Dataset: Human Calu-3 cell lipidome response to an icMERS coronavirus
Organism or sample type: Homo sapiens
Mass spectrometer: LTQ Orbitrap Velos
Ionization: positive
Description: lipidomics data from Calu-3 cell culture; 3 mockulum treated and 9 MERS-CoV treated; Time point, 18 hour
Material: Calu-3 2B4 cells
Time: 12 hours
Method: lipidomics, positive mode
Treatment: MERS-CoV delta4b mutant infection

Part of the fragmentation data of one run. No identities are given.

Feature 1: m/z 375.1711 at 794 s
263.047: 275
319.110: 999
375.173: 991

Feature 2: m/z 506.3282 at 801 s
128.953: 29
184.074: 22
201.780: 20
236.896: 21
249.016: 17
288.345: 20
320.110: 19
321.111: 27
335.212: 16
375.176: 79
376.175: 434
377.178: 695
394.060: 17
431.226: 26
432.238: 320
433.241: 999
489.304: 582

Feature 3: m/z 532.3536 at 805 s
128.954: 23
195.003: 146
319.109: 87
320.112: 99
339.288: 50
375.172: 454
376.175: 999
431.235: 76
432.238: 281
488.300: 41

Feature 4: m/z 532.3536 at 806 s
194.929: 27
376.176: 34
431.254: 73
432.257: 262
487.319: 128
488.327: 999
489.068: 16
515.350: 22
516.492: 65

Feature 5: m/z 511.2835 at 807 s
451.347: 61
453.291: 236
454.213: 999
455.200: 332
456.094: 41
493.414: 121
494.406: 76
502.859: 94
511.291: 943

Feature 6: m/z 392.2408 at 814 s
101.115: 15
155.848: 15
185.115: 45
207.112: 22
222.123: 44
223.126: 54
224.111: 21
224.128: 25
225.111: 27
257.859: 15
290.183: 30
296.182: 17
306.181: 332
307.185: 991
308.187: 999
354.440: 15
374.243: 62
392.246: 198

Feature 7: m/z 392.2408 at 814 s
223.011: 17
224.044: 35
289.131: 68
290.146: 106
306.182: 294
307.160: 999
308.153: 635
309.123: 63
363.211: 47
364.294: 22
373.268: 16
374.253: 810
375.266: 14

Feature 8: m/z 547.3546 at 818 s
139.047: 11
165.047: 11
207.956: 11
238.951: 12
249.887: 46
321.281: 12
352.173: 14
359.390: 12
362.403: 34
371.210: 11
375.401: 24
381.179: 11
383.366: 14
395.177: 11
397.285: 14
408.461: 17
415.394: 16
421.346: 12
431.338: 42
449.271: 19
458.708: 23
459.487: 11
460.651: 13
463.018: 14
471.418: 25
475.554: 131
484.315: 17
487.300: 999
488.400: 47
489.408: 48
502.415: 19
503.117: 46
506.488: 15
529.279: 125
530.435: 122
538.468: 129

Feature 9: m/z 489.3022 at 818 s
128.954: 14
308.326: 11
319.110: 48
320.112: 143
321.116: 152
335.255: 47
375.173: 94
376.176: 633
377.178: 999
377.253: 139
432.237: 42
433.241: 191
464.939: 12
471.321: 10

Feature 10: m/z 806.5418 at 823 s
171.864: 42
231.154: 40
246.273: 40
318.199: 45
320.256: 698
329.959: 49
339.990: 41
461.453: 39
509.280: 999
531.258: 73
607.184: 37
607.256: 55
607.549: 85
665.891: 52
719.456: 130
783.139: 49

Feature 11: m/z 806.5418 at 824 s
320.266: 999
509.330: 572
510.285: 12
605.618: 18
606.765: 41
607.611: 102
621.767: 32
719.538: 38
720.587: 11
788.564: 51
789.676: 25

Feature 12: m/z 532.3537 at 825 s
319.109: 34
375.172: 999
431.235: 867
487.298: 318
532.354: 64

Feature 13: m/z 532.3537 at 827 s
375.211: 22
431.248: 320
487.306: 999
515.407: 67

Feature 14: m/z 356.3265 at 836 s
103.011: 41
149.030: 54
151.074: 26
177.054: 75
214.123: 47
218.122: 68
227.088: 38
230.151: 70
230.939: 32
233.093: 202
234.158: 233
251.014: 25
256.177: 37
267.215: 37
272.857: 24
276.003: 31
279.260: 37
282.284: 41
283.171: 24
284.250: 59
287.849: 24
296.215: 75
298.273: 85
299.202: 202
300.125: 118
310.295: 55
312.084: 56
313.138: 309
318.209: 212
320.316: 281
329.078: 33
329.950: 26
338.299: 999
339.238: 150
341.294: 93
347.340: 38

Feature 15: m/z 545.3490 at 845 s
152.125: 69
221.114: 86
247.115: 71
284.270: 68
297.321: 94
309.231: 81
331.288: 72
348.375: 62
355.359: 76
363.261: 104
379.243: 58
382.460: 62
385.279: 82
395.161: 96
423.835: 79
427.133: 63
431.403: 60
437.422: 70
446.181: 55
460.277: 144
461.474: 157
463.279: 130
475.683: 55
484.083: 124
485.336: 123
487.205: 469
489.509: 78
498.267: 75
501.046: 271
502.376: 86
509.433: 95
510.333: 101
523.008: 63
527.172: 999
528.149: 580
528.777: 60

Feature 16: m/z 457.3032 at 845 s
98.096: 52
109.950: 51
128.953: 181
146.982: 174
156.138: 999
157.142: 214
199.073: 104
234.957: 66
311.257: 122
399.249: 63
402.007: 57

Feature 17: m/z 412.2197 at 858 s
257.090: 37
271.093: 11
298.080: 15
313.153: 208
328.164: 20
355.151: 999
356.158: 782
369.215: 46
412.221: 767

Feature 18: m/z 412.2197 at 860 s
313.131: 98
355.159: 372
356.155: 999
357.104: 10
369.226: 137
394.272: 14
395.344: 11

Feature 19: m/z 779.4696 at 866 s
235.224: 126
335.351: 146
343.357: 130
390.264: 421
427.260: 120
461.065: 125
484.023: 173
485.331: 285
494.488: 135
500.393: 212
509.828: 189
510.763: 127
523.611: 151
555.245: 220
592.383: 210
607.264: 118
617.250: 124
631.456: 156
637.422: 129
695.139: 788
698.158: 183
699.641: 170
704.516: 114
706.531: 164
707.498: 117
718.331: 204
719.939: 153
720.563: 249
722.635: 118
728.430: 218
737.392: 298
745.783: 178
758.562: 351
762.746: 448
763.654: 999
772.214: 133

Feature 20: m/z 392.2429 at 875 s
149.968: 10
223.112: 12
306.181: 326
307.185: 953
308.187: 588
309.171: 23
363.245: 20
364.250: 20
392.245: 999

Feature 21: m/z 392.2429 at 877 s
223.112: 24
224.125: 27
289.216: 40
290.206: 32
306.265: 285
307.222: 999
308.190: 437
309.169: 45
363.287: 51
364.312: 19
373.261: 13
374.291: 93

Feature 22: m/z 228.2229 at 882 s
95.071: 11
97.112: 13
98.114: 12
100.097: 12
112.125: 13
113.119: 11
114.010: 12
115.106: 11
123.105: 19
128.138: 15
129.118: 16
135.148: 14
136.148: 19
137.161: 27
141.028: 15
144.144: 14
151.176: 16
156.953: 11
158.140: 10
168.179: 12
171.141: 17
191.136: 76
192.135: 91
193.173: 379
210.175: 182
211.172: 999

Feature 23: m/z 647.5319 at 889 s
140.044: 43
396.274: 42
422.227: 13
460.435: 68
486.577: 11
488.531: 23
508.400: 716
509.493: 16
517.501: 19
526.543: 101
534.529: 57
535.408: 999
536.399: 41
589.330: 12
600.540: 342
601.638: 16
629.560: 109
630.593: 31

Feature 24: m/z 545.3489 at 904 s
140.152: 47
183.946: 696
184.921: 176
226.156: 31
231.952: 31
265.804: 33
284.214: 80
288.086: 34
339.235: 54
365.826: 30
372.275: 55
385.350: 31
395.415: 60
399.347: 33
419.391: 61
429.353: 100
433.392: 31
442.458: 34
443.277: 33
451.166: 44
459.174: 45
463.169: 39
469.476: 51
471.398: 65
485.248: 135
486.338: 127
487.436: 119
488.238: 33
489.413: 81
501.245: 115
509.546: 80
514.723: 83
526.450: 381
527.355: 999
528.391: 231
537.774: 62

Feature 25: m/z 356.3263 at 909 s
227.118: 999
271.174: 32
300.236: 11
320.280: 974
321.054: 18
338.339: 93
339.255: 432

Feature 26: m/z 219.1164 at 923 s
83.080: 25
91.073: 352
99.063: 17
105.080: 40
121.164: 108
123.074: 51
131.175: 36
133.166: 130
135.099: 417
140.994: 88
147.111: 93
149.163: 619
155.072: 32
158.033: 61
159.186: 477
159.847: 60
161.110: 90
163.092: 779
173.215: 154
176.007: 22
177.146: 522
178.016: 293
191.141: 189
195.951: 79
198.993: 32
201.188: 999
202.249: 215

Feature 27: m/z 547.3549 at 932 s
177.048: 13
185.088: 10
207.880: 25
336.168: 14
403.284: 29
404.298: 26
407.272: 24
463.162: 17
487.343: 178
488.426: 20
489.356: 25
491.269: 13
503.243: 20
505.327: 134
512.418: 15
529.434: 141
530.387: 999

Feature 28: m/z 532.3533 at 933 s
319.109: 144
375.172: 999
431.234: 251
487.297: 36
532.355: 69

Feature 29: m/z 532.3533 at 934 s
375.267: 25
431.250: 288
487.342: 999
514.488: 15
515.515: 16

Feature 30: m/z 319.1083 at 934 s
263.047: 999
319.110: 640

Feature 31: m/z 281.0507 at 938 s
109.109: 22
111.036: 17
120.990: 16
123.067: 29
135.115: 26
137.100: 29
139.103: 18
141.116: 32
149.136: 28
151.086: 34
155.078: 33
161.035: 21
163.072: 31
165.202: 27
169.170: 17
170.126: 27
175.167: 23
179.135: 47
182.154: 19
183.153: 16
184.153: 16
189.012: 18
193.117: 13
197.219: 17
198.197: 13
205.172: 13
221.257: 27
223.205: 29
224.212: 13
225.218: 20
235.232: 53
245.194: 354
246.199: 126
262.269: 34
263.240: 999
264.239: 271

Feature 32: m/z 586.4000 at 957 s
221.144: 23
268.701: 31
387.426: 46
415.346: 16
431.288: 351
439.414: 28
440.411: 43
475.452: 25
481.407: 24
486.304: 27
487.318: 999
489.489: 23
492.368: 22
499.323: 19
502.462: 44
512.180: 33
517.581: 18
525.314: 128
526.315: 572
527.496: 74
528.513: 18
529.402: 20
530.287: 47
531.295: 26
533.566: 30
543.475: 53
544.366: 210
545.281: 48
549.614: 19
551.479: 22
555.255: 19
556.353: 17
558.590: 29
563.371: 61
568.532: 176
569.476: 494

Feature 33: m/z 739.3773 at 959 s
184.026: 59
212.186: 46
236.267: 40
238.132: 37
251.988: 120
253.129: 336
295.779: 67
319.348: 50
379.392: 35
431.439: 47
487.399: 111
488.493: 183
490.326: 49
509.685: 72
510.526: 50
525.342: 224
526.526: 52
531.371: 72
543.308: 70
545.481: 999
636.560: 39
641.519: 184
648.521: 92
661.569: 51
679.541: 229
680.468: 59
681.382: 71
683.521: 55
695.436: 50
696.234: 137
703.638: 45
704.497: 61
709.654: 37
721.615: 323
722.531: 203
724.811: 37

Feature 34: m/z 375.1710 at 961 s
263.047: 469
319.110: 999
375.173: 579

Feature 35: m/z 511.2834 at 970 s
451.418: 48
453.185: 226
454.257: 999
455.230: 326
493.389: 61
502.847: 78

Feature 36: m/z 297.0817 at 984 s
95.059: 19
97.054: 14
109.036: 14
124.926: 16
127.062: 15
137.088: 20
141.037: 16
151.093: 11
169.151: 41
175.117: 25
177.123: 22
181.104: 24
191.069: 31
195.177: 13
205.061: 27
207.160: 15
219.030: 200
223.074: 26
225.148: 19
233.166: 28
237.049: 31
239.066: 17
240.928: 12
243.119: 31
244.236: 16
251.145: 34
254.193: 18
261.151: 108
262.235: 50
265.231: 11
266.871: 10
279.176: 879
280.191: 170
281.007: 999

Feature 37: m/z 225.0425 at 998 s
57.079: 13
80.985: 16
83.067: 17
85.107: 38
95.101: 19
107.012: 13
111.102: 29
115.084: 16
119.044: 18
120.973: 17
123.086: 72
124.145: 29
125.083: 44
137.133: 43
138.156: 13
139.056: 24
151.143: 48
151.910: 12
155.171: 16
165.056: 69
166.164: 52
167.017: 18
168.135: 17
179.152: 107
181.199: 26
182.097: 28
183.158: 119
184.076: 22
189.227: 122
197.135: 48
206.184: 53
207.209: 890
208.073: 194
208.968: 999
210.005: 21
210.994: 197

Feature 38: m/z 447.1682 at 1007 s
85.064: 20
141.112: 85
149.028: 24
159.087: 45
177.058: 49
187.123: 19
193.075: 24
197.188: 14
205.140: 15
215.211: 101
223.085: 117
241.228: 46
243.259: 49
259.002: 177
271.218: 184
279.181: 245
281.137: 14
289.152: 112
307.149: 61
326.208: 14
327.213: 20
335.148: 999
336.132: 15
347.175: 14
363.324: 52
373.329: 28
387.359: 30
389.380: 54
391.135: 891
392.078: 19
401.434: 24
411.412: 22
428.411: 23
429.416: 167
430.514: 48
431.232: 89

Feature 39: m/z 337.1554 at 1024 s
95.110: 34
109.086: 27
123.039: 43
135.016: 25
151.134: 26
153.102: 34
163.004: 17
175.202: 28
177.112: 20
179.045: 64
183.175: 19
193.132: 24
195.190: 30
205.133: 36
215.178: 92
225.233: 17
235.081: 31
239.199: 30
249.170: 53
251.269: 28
259.223: 19
263.187: 27
265.190: 65
273.203: 26
277.252: 104
279.218: 58
281.153: 84
291.210: 67
292.265: 40
293.263: 38
295.182: 99
301.284: 93
302.233: 17
318.220: 55
319.265: 999
320.286: 124

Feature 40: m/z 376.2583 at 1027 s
122.997: 41
124.075: 37
145.015: 48
148.963: 95
191.162: 51
209.223: 157
222.116: 41
226.073: 41
238.124: 58
255.228: 56
272.010: 43
273.155: 100
274.294: 40
290.708: 40
292.228: 101
293.202: 901
294.259: 55
295.159: 43
302.222: 404
303.225: 58
310.261: 52
313.104: 60
316.080: 134
317.210: 91
318.050: 111
319.144: 239
320.122: 924
321.364: 63
330.353: 46
331.973: 56
340.154: 52
341.278: 65
346.317: 89
348.195: 44
358.253: 999
359.281: 430
